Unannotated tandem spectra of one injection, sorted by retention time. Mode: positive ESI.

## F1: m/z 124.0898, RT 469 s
124.087: 999; 116.975: 25; 115.969: 20; 83.062: 26

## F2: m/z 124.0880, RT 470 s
124.087: 999; 116.968: 18; 101.950: 15

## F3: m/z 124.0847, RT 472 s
124.086: 999; 115.966: 9; 84.058: 12; 83.061: 23

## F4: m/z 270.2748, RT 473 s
270.278: 999; 230.136: 107; 228.121: 95; 164.952: 67; 101.000: 70; 85.096: 61

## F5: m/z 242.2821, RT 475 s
242.284: 999; 224.092: 63; 207.212: 37; 184.888: 44

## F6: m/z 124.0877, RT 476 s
124.086: 999; 121.010: 31; 116.971: 29; 97.074: 27; 83.055: 40

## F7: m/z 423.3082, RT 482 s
423.307: 999; 421.228: 47; 397.225: 57; 395.228: 48; 377.226: 70; 359.200: 38
242.292: 43; 203.022: 62; 189.006: 41; 80.948: 37

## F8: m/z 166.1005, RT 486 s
166.097: 999; 125.082: 60; 124.087: 623; 107.057: 40; 102.969: 56; 84.963: 40
84.044: 38; 83.059: 33

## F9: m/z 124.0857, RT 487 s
124.087: 999; 83.060: 11

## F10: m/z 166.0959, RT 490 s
166.098: 986; 149.075: 51; 148.090: 96; 148.078: 94; 143.998: 84; 125.087: 81
124.087: 999

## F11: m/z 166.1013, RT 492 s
166.097: 999; 149.072: 59; 125.074: 61; 124.087: 868; 121.091: 56; 120.963: 67
107.061: 47; 84.959: 59; 84.046: 101

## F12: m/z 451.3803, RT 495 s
451.375: 235; 437.423: 186; 436.418: 999; 408.416: 392; 284.814: 180; 270.313: 260
184.132: 434; 166.127: 235; 166.093: 157; 138.126: 289

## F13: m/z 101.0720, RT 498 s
101.109: 137; 101.071: 999; 100.113: 70; 100.071: 47

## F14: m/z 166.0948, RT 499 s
151.011: 76; 148.089: 53; 124.089: 999; 84.046: 181; 82.066: 82

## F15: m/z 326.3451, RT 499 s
326.344: 999; 324.262: 67; 284.294: 354; 281.898: 54; 262.891: 86; 261.897: 56
244.887: 56; 235.169: 51; 187.052: 59; 158.959: 104

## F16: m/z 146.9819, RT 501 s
146.983: 331; 130.027: 50; 127.951: 72; 123.963: 999; 107.066: 66

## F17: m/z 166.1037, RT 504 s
150.969: 116; 150.067: 91; 149.085: 108; 148.085: 99; 126.082: 79; 125.079: 124
124.086: 999; 123.087: 87; 107.057: 79

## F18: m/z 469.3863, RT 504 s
469.388: 999; 466.524: 79; 450.392: 70; 441.374: 101; 432.320: 70; 284.818: 137
282.823: 65; 227.188: 95; 162.907: 108; 82.031: 74

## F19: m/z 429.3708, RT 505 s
429.377: 999; 427.297: 141; 411.367: 303; 409.384: 100; 341.337: 97; 242.846: 94
226.949: 103; 191.026: 118; 169.028: 91; 165.124: 100

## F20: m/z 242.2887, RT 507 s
226.103: 356; 215.117: 271; 204.998: 373; 202.890: 305; 197.103: 440; 184.889: 999
133.064: 356; 85.102: 677

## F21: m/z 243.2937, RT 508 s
241.126: 202; 233.898: 500; 216.120: 238; 198.187: 262; 189.116: 297; 184.888: 999
170.151: 393; 161.068: 262; 135.984: 274

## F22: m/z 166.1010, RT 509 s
148.090: 47; 139.091: 65; 125.071: 78; 124.087: 999; 124.060: 90; 102.969: 39

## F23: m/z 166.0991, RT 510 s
166.099: 999; 150.061: 37; 148.089: 42; 148.070: 45; 125.086: 69; 125.072: 44
124.089: 870; 117.933: 49; 107.062: 47; 80.947: 35

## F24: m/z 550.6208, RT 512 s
550.628: 999; 382.797: 17; 299.353: 40; 298.348: 86; 280.265: 28; 248.915: 17
237.124: 22; 220.072: 19; 204.147: 18; 184.889: 26

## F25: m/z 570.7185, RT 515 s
570.721: 999; 568.569: 233; 567.626: 218; 346.784: 102; 300.306: 147; 284.814: 111
284.158: 144; 283.284: 102; 253.253: 102; 244.171: 144

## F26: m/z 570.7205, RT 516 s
570.720: 999; 520.339: 58; 476.366: 50; 409.763: 85; 200.956: 65; 186.126: 173
162.908: 50; 127.046: 51; 81.029: 67; 80.948: 61

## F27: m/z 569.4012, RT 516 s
566.574: 999; 545.364: 753; 485.226: 508; 438.198: 540; 363.931: 491; 346.804: 524
284.779: 557; 215.136: 884; 184.891: 491; 81.031: 622

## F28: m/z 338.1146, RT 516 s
320.999: 475; 281.101: 459; 274.010: 524; 264.121: 393; 263.247: 344; 261.176: 410
256.130: 393; 253.874: 344; 169.037: 999; 135.120: 393

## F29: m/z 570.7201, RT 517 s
570.720: 999; 567.323: 49; 278.109: 41; 248.164: 41; 244.166: 56; 233.156: 47
200.960: 82; 186.125: 61; 117.090: 63; 99.083: 49

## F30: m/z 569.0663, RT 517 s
531.151: 460; 310.314: 999; 300.288: 605; 263.963: 447; 233.179: 644; 214.142: 552
186.123: 421; 175.130: 592; 157.106: 526; 103.072: 434

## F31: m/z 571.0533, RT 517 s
571.058: 999; 284.289: 43; 267.064: 36; 244.165: 52; 215.110: 37; 186.121: 36
120.964: 54; 117.091: 62; 115.075: 47; 81.032: 51

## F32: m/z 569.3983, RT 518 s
566.561: 472; 560.615: 472; 325.230: 373; 291.215: 362; 261.170: 362; 228.822: 406
226.949: 406; 186.128: 593; 117.094: 867; 81.030: 999

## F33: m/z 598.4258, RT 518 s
598.428: 629; 596.407: 67; 288.210: 78; 284.815: 79; 226.954: 110; 225.154: 64
211.139: 62; 190.158: 67; 166.130: 202; 165.127: 999

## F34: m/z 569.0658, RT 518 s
352.812: 452; 310.314: 379; 302.218: 421; 291.231: 431; 283.285: 410; 282.279: 547
244.167: 494; 233.170: 368; 201.167: 410; 117.090: 999

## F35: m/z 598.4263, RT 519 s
598.425: 999; 596.599: 135; 580.401: 91; 284.817: 104; 265.272: 86; 264.274: 81
226.951: 109; 165.128: 708; 107.086: 104; 95.049: 93

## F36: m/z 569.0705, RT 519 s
566.404: 516; 565.552: 483; 525.325: 450; 313.329: 439; 311.313: 483; 300.278: 472
282.285: 790; 175.136: 659; 157.103: 549; 117.089: 999

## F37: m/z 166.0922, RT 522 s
150.046: 34; 148.087: 150; 147.055: 44; 125.075: 95; 124.087: 999; 123.097: 44
109.072: 42; 108.040: 34; 83.061: 63

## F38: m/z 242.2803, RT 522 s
228.087: 557; 226.101: 307; 216.126: 999; 197.996: 538; 184.890: 442

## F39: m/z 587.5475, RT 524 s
587.554: 999; 585.481: 106; 583.100: 93; 344.231: 98; 327.222: 73; 311.870: 98
204.085: 93; 195.085: 79; 166.985: 95; 117.090: 84

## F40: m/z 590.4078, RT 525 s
590.402: 999; 588.549: 229; 588.484: 58; 587.552: 573; 587.436: 70; 577.597: 56
353.793: 56; 343.165: 59; 186.123: 102; 81.029: 65

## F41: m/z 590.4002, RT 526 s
590.399: 999; 588.548: 398; 588.482: 48; 587.547: 783; 587.461: 57; 576.598: 78
389.242: 54; 284.815: 54; 264.270: 117; 81.031: 56

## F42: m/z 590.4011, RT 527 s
590.400: 999; 588.553: 311; 587.550: 617; 576.571: 66; 282.282: 43; 264.271: 59
244.164: 67; 186.128: 49; 117.092: 106; 81.031: 47

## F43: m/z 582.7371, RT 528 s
302.209: 676; 273.192: 545; 215.149: 585; 186.124: 585; 184.892: 999; 180.189: 484
119.094: 575; 117.090: 605; 81.029: 595; 80.947: 595

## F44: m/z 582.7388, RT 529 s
579.644: 231; 564.429: 269; 282.193: 231; 244.167: 363; 195.095: 226; 184.890: 250
169.103: 226; 117.090: 999; 109.101: 269; 81.032: 269

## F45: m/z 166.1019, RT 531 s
166.098: 999; 150.106: 48; 150.069: 126; 125.111: 101; 125.091: 59; 125.074: 142
124.086: 664; 107.062: 77; 83.049: 63; 81.043: 128

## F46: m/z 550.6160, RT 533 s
415.336: 390; 412.762: 540; 299.351: 459; 298.346: 999; 280.024: 368; 268.975: 459
216.931: 390; 215.069: 368; 191.180: 356; 184.881: 379

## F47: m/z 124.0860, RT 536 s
124.087: 999; 115.969: 8; 83.060: 13

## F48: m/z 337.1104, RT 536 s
335.212: 666; 294.198: 333; 278.144: 282; 225.109: 333; 212.198: 243; 193.109: 474
184.891: 333; 152.012: 999; 100.065: 410; 93.070: 397

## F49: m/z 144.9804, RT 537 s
144.982: 203; 131.963: 139; 123.962: 32; 122.966: 26; 121.966: 999; 121.943: 29
118.968: 11; 104.044: 50

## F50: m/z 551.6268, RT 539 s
551.633: 999; 443.466: 28; 411.317: 26; 351.698: 27; 299.352: 54; 298.346: 308
216.923: 45; 168.108: 28; 80.948: 59; 75.976: 45

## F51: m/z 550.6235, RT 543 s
550.629: 999; 548.206: 17; 548.096: 15; 547.401: 16; 536.507: 14; 534.488: 31
298.350: 118; 262.253: 14; 216.914: 16; 165.136: 16

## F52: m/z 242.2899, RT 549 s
224.170: 594; 215.091: 729; 184.888: 567; 175.031: 701; 127.150: 999; 126.140: 513
85.104: 837

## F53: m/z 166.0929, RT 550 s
151.014: 28; 148.084: 90; 125.088: 44; 124.087: 999; 120.008: 35; 84.045: 39
82.064: 36

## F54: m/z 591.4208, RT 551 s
591.415: 999; 589.735: 215; 589.515: 138; 589.416: 122; 588.554: 692; 588.502: 160
587.548: 218; 284.814: 147; 184.887: 109; 146.115: 118

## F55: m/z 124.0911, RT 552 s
121.969: 686; 116.975: 999; 115.967: 451; 83.061: 862

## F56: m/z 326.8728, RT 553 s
325.322: 66; 263.881: 70; 261.894: 115; 204.137: 88; 199.114: 62; 190.908: 125
176.983: 62; 158.963: 444; 137.056: 113; 90.976: 999

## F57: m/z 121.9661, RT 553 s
121.967: 999; 82.063: 81

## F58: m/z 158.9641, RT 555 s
132.989: 38; 117.960: 53; 90.976: 999

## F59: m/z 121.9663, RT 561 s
121.965: 999; 104.029: 88

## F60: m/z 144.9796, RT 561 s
144.983: 223; 131.961: 112; 122.967: 19; 122.126: 12; 121.966: 999; 117.962: 10
104.047: 29; 102.065: 12; 85.038: 21

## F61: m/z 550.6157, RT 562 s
536.499: 581; 518.506: 314; 318.991: 400; 299.355: 323; 298.351: 999; 264.276: 466
154.990: 371; 150.933: 323; 90.976: 485; 80.949: 447

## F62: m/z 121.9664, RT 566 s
122.093: 114; 122.071: 337; 121.966: 999

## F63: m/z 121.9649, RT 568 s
121.966: 999; 110.985: 56; 80.940: 147

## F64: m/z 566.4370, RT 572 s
566.432: 999; 564.606: 200; 310.314: 203; 282.280: 332; 280.210: 213; 228.178: 255
226.952: 313; 184.889: 174; 175.149: 155; 161.130: 155

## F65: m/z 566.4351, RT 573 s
566.436: 999; 563.382: 236; 282.277: 192; 280.206: 225; 263.240: 146; 245.227: 198
226.954: 298; 198.126: 156; 158.965: 119; 95.083: 110

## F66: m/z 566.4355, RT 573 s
566.436: 999; 549.439: 119; 318.222: 109; 310.308: 120; 309.279: 148; 263.236: 170
228.170: 131; 226.946: 99; 172.117: 105; 109.105: 100

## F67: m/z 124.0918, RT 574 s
102.947: 221; 84.082: 151; 83.060: 999

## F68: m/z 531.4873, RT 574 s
531.488: 999; 467.951: 84; 375.171: 58; 296.996: 66; 226.950: 415; 213.095: 62
191.901: 57; 158.966: 307; 132.991: 75; 82.942: 55

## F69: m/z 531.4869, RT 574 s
531.488: 999; 529.545: 32; 529.377: 44; 529.284: 26; 301.896: 21; 235.215: 25
226.951: 172; 165.056: 25; 158.962: 31; 90.979: 33

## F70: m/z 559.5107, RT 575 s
559.515: 999; 556.369: 155; 518.341: 109; 495.999: 116; 325.072: 103; 300.259: 109
226.953: 380; 158.960: 142; 90.978: 119; 87.034: 96

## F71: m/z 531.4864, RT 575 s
531.487: 999; 529.460: 23; 501.019: 21; 450.745: 19; 264.166: 22; 226.953: 168
191.014: 19; 185.889: 22; 158.963: 31; 90.976: 47

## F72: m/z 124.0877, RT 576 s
124.087: 999; 83.061: 27

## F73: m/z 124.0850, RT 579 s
124.087: 999; 84.052: 7; 83.061: 33

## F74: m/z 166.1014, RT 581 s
166.098: 999; 148.086: 28; 148.057: 27; 137.097: 14; 126.157: 13; 125.087: 89
125.069: 46; 124.087: 548; 123.090: 36; 84.043: 20

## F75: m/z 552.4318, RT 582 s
552.439: 26; 550.629: 999; 550.483: 22; 550.449: 13; 549.305: 16; 482.110: 25
299.347: 23; 298.351: 116; 216.920: 20; 145.105: 14

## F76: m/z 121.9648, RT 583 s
121.967: 999; 106.060: 72

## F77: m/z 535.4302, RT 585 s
532.490: 36; 521.512: 129; 520.509: 560; 502.495: 96; 490.498: 49; 282.281: 195
265.270: 164; 264.269: 999; 252.265: 90; 236.236: 65

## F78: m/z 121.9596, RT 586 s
95.062: 999

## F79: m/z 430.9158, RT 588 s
429.280: 374; 428.303: 105; 311.303: 84; 294.936: 84; 282.293: 94; 227.951: 103
226.952: 999; 190.020: 82; 158.965: 456; 90.977: 592

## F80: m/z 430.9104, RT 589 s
429.288: 254; 428.395: 95; 312.304: 89; 226.953: 999; 168.042: 76; 166.089: 78
158.966: 370; 156.986: 76; 122.970: 78; 90.977: 354

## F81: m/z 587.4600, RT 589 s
587.462: 999; 585.442: 307; 583.893: 129; 494.901: 171; 474.003: 122; 314.915: 112
216.921: 138; 125.097: 125; 121.102: 132; 104.008: 112

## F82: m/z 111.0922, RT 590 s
111.090: 999; 107.014: 216; 106.014: 125; 99.006: 70; 97.999: 91; 97.009: 146
89.001: 58; 88.004: 103

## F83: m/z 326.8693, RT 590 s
325.263: 114; 279.913: 71; 240.979: 60; 198.126: 60; 190.969: 50; 190.900: 183
190.846: 75; 158.965: 460; 158.930: 60; 90.977: 999

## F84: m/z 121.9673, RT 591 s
121.967: 999; 107.062: 43; 105.068: 81; 82.053: 49

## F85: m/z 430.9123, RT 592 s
429.334: 85; 429.266: 138; 428.308: 109; 362.927: 126; 295.231: 75; 294.917: 89
226.949: 999; 158.963: 178; 138.105: 75; 90.977: 308

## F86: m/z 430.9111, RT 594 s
429.207: 86; 428.307: 210; 344.261: 84; 262.911: 86; 227.952: 119; 226.950: 999
208.894: 96; 158.966: 160; 97.105: 86; 90.977: 195

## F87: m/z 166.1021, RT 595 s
164.116: 50; 151.019: 46; 150.011: 46; 148.083: 58; 125.089: 203; 124.087: 999
123.077: 49; 95.075: 58; 83.058: 43; 82.053: 43

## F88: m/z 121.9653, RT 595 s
121.967: 999; 107.074: 56

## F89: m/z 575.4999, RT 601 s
575.500: 999; 573.510: 94; 573.362: 191; 479.301: 68; 337.102: 73; 239.129: 186
239.010: 81; 205.114: 89; 200.954: 68; 106.971: 81

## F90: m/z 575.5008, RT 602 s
575.501: 999; 573.516: 132; 573.487: 129; 573.363: 155; 573.309: 174; 354.408: 84
347.297: 105; 298.341: 135; 249.111: 102; 233.028: 84

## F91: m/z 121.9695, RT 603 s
121.967: 999; 118.966: 49; 106.067: 55

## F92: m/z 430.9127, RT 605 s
429.316: 74; 429.276: 152; 428.309: 115; 415.313: 59; 396.205: 61; 228.961: 67
226.951: 999; 217.091: 56; 158.962: 182; 90.976: 221

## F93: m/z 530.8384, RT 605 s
495.808: 78; 401.112: 83; 240.976: 89; 226.953: 999; 212.100: 75; 201.979: 75
169.039: 83; 158.964: 269; 101.057: 75; 90.977: 242

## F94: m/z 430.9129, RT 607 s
429.276: 96; 429.229: 97; 319.997: 49; 295.096: 45; 294.932: 70; 227.948: 60
226.951: 999; 193.048: 45; 158.965: 215; 90.976: 306

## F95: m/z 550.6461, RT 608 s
547.340: 81; 541.772: 83; 522.441: 90; 299.351: 208; 298.346: 999; 296.329: 95
282.847: 83; 263.961: 100; 243.943: 81; 226.951: 95

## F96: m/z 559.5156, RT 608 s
559.511: 999; 557.499: 81; 557.036: 136; 516.314: 86; 423.021: 81; 422.892: 81
226.952: 247; 216.926: 88; 191.020: 97; 90.979: 209

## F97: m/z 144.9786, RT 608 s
144.983: 285; 133.955: 12; 132.965: 19; 131.961: 128; 123.964: 79; 122.973: 33
121.966: 999; 85.041: 32

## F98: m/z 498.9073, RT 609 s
496.902: 70; 496.835: 126; 496.493: 81; 496.333: 70; 362.928: 218; 294.934: 102
283.263: 70; 226.952: 999; 158.965: 259; 90.978: 211

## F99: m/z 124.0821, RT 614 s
116.974: 254; 83.060: 999

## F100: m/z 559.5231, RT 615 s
559.521: 999; 557.391: 77; 555.558: 82; 307.242: 92; 226.954: 174; 216.928: 80
197.059: 87; 158.971: 70; 104.009: 60; 81.022: 60

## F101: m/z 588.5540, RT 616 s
588.551: 999; 586.485: 241; 585.658: 156; 572.042: 133; 454.961: 156; 440.945: 147
263.962: 218; 195.973: 204; 158.962: 166; 99.046: 128

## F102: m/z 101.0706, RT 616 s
101.070: 999; 83.087: 31

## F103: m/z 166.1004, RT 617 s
166.099: 704; 148.087: 86; 126.087: 33; 125.074: 72; 125.015: 27; 124.144: 28
124.087: 999; 107.057: 38; 83.062: 26; 82.026: 50

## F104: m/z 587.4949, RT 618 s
584.444: 455; 553.337: 367; 494.890: 708; 416.963: 367; 349.085: 392; 263.952: 594
226.951: 999; 218.923: 405; 189.164: 392; 90.977: 569

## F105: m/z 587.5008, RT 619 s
587.496: 999; 585.412: 192; 584.573: 128; 565.333: 132; 353.126: 114; 312.990: 121
255.925: 114; 235.164: 121; 217.950: 117; 90.973: 107

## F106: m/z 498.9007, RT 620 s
497.277: 92; 362.917: 87; 361.166: 69; 326.881: 69; 226.951: 999; 226.923: 69
184.888: 83; 179.028: 65; 158.960: 282; 90.978: 264

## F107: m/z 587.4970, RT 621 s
587.501: 999; 572.538: 111; 565.592: 107; 457.876: 123; 450.989: 139; 226.952: 152
188.033: 92; 158.968: 111; 147.126: 114; 90.977: 89

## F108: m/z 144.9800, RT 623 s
144.982: 205; 131.962: 131; 123.965: 53; 122.966: 28; 121.966: 999; 87.094: 13

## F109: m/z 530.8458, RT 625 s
530.841: 96; 491.967: 73; 362.927: 69; 326.981: 85; 289.103: 79; 263.952: 91
226.953: 999; 222.982: 69; 158.965: 395; 90.976: 116

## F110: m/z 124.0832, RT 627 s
124.087: 999; 83.060: 40

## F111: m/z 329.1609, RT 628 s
329.157: 999; 298.975: 98; 227.127: 95; 192.902: 92; 183.062: 126; 158.968: 171
137.058: 120; 127.025: 89; 124.088: 120; 90.977: 471

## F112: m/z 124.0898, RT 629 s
124.087: 999; 83.062: 15

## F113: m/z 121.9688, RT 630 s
108.070: 965; 98.949: 689; 82.055: 999

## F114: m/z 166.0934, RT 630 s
149.081: 31; 148.081: 43; 125.076: 65; 124.087: 999; 107.060: 23; 84.043: 58

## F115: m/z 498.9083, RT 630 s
497.262: 89; 496.552: 78; 362.919: 87; 362.900: 71; 294.936: 104; 237.108: 87
226.953: 999; 158.967: 249; 107.969: 78; 90.976: 329

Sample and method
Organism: Homo sapiens
MS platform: impact
Preparation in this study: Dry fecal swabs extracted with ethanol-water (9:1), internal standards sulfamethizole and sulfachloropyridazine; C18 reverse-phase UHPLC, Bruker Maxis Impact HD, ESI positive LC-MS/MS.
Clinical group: healthy
Material: feces
Time: day 24
Extract: ethanol-water (9:1)
Method: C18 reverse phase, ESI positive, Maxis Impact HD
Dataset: Malawi Legume Study
Repository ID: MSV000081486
